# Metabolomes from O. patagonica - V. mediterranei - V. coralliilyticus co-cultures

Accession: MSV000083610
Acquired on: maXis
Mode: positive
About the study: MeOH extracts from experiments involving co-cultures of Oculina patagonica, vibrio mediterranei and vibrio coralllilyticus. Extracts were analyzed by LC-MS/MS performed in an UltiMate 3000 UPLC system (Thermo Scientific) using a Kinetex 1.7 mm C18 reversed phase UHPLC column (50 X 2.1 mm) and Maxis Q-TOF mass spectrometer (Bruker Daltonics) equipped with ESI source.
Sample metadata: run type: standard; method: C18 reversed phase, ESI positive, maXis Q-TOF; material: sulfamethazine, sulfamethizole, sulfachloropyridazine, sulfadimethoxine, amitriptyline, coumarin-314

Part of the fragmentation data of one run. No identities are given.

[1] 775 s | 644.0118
644.0100 999
602.0120 130
501.9440 118
448.7768 200
419.8459 174
415.8283 125
314.1300 162
258.9126 116
256.9735 121
169.0289 125

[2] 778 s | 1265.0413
1066.3264 87
899.3986 85
706.1546 80
705.8538 97
644.9509 120
644.0044 999
643.9255 183
622.0212 240
583.6689 120
570.6602 85

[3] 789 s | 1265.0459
646.0408 64
645.0268 188
643.9991 999
643.8726 52
622.0123 51
588.7415 73
582.6124 92
438.7194 107
304.8837 84
198.2124 92

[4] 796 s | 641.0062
641.0085 999
622.0475 339
602.0744 246
602.0178 725
601.9862 720
597.6607 302
583.8167 270
561.7301 330
534.8271 418
379.8967 302

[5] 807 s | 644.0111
644.0195 999
602.0425 211
600.0685 110
562.8196 119
518.0359 129
516.4500 126
477.9999 159
473.7381 143
438.7668 107
289.9763 171

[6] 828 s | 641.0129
641.0170 238
620.0400 211
602.0375 999
532.1426 164
524.7286 134
521.7104 221
469.8436 164
465.0745 241
308.9612 194
258.9926 245
